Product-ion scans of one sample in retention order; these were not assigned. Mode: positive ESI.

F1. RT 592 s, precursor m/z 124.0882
83.062	1
93.054	1
95.069	1
107.064	1
108.082	1
124.088	100

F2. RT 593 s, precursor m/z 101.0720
100.510	21
101.072	100
101.107	21
101.451	5

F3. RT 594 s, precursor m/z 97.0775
87.915	2
97.077	100

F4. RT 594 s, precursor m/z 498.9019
90.982	28
158.967	68
162.046	19
186.113	23
226.954	100
267.153	30
268.126	28
280.920	25
294.939	23
360.877	26
362.927	31
433.039	24
496.564	20
497.259	23

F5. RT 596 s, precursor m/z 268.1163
149.129	21
172.097	77
182.096	20
186.113	78
187.115	23
188.111	19
200.122	23
208.097	36
210.124	25
210.225	19
224.100	24
225.103	28
236.108	19
268.115	100

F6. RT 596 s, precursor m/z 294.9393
90.979	93
109.066	16
156.139	23
158.965	64
173.097	35
186.129	20
188.130	21
222.102	17
226.953	100
227.956	21
278.158	17
280.154	14
293.167	18
293.214	17

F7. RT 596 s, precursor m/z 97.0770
97.077	100

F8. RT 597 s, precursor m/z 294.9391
90.979	50
111.118	15
137.131	15
158.962	100
212.123	16
226.952	94
227.951	16
254.124	20
255.121	16
256.151	22
264.157	19
271.026	17
277.154	19
293.154	17

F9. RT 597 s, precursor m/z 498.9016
90.975	57
91.981	30
158.964	54
172.096	33
184.891	29
226.950	100
271.120	29
362.934	30
363.929	53
432.927	28
475.093	33
495.571	60
496.527	38
496.573	68

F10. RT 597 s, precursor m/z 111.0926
84.000	14
88.004	19
89.003	7
97.009	13
100.013	29
100.959	13
107.016	14
109.018	14
109.113	10
111.094	100

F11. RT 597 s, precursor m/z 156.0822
93.971	14
97.076	11
110.027	16
111.095	15
112.101	20
115.961	14
116.962	9
128.991	17
146.055	2
156.082	100

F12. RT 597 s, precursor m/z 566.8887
172.105	30
209.119	29
210.115	25
247.827	25
297.340	24
298.341	33
347.168	27
355.245	27
487.742	24
500.962	30
558.858	24
563.414	24
564.408	24
564.604	100

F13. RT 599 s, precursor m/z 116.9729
74.939	11
76.932	18
85.945	13
88.930	13
98.959	18
99.969	15
104.947	20
105.020	21
108.960	15
111.968	18
114.958	26
116.973	100

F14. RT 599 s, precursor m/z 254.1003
87.043	21
117.966	29
125.132	30
126.969	22
172.098	77
173.100	28
193.203	21
202.166	22
203.077	21
206.996	21
214.917	56
232.931	45
250.939	27
254.102	100

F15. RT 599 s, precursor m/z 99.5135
76.933	17
78.000	9
79.000	33
79.019	21
79.999	16
87.006	55
88.005	96
88.023	30
89.004	24
90.009	8
91.012	12
96.009	26
97.011	100
98.008	34

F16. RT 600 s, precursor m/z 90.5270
75.011	14
78.000	14
79.003	13
79.019	84
80.001	16
80.034	16
83.998	13
84.996	14
86.018	12
87.006	64
88.005	55
88.025	100
89.002	39

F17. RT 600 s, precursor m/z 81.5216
78.957	10
79.019	100
79.146	3
79.519	12

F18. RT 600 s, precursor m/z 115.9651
83.951	11
88.012	23
91.951	20
97.993	24
100.076	23
113.963	51
114.024	36
115.968	100

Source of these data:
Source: Homo sapiens
Acquired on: maXis
Study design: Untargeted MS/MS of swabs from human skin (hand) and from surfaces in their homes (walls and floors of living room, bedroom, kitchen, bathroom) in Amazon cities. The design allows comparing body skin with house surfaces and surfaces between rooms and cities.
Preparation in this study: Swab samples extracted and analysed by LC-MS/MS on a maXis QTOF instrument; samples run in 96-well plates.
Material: skin of right hand
Title: Amazon skin and environmental samples
Tags: Amazon, skin, environment
Repository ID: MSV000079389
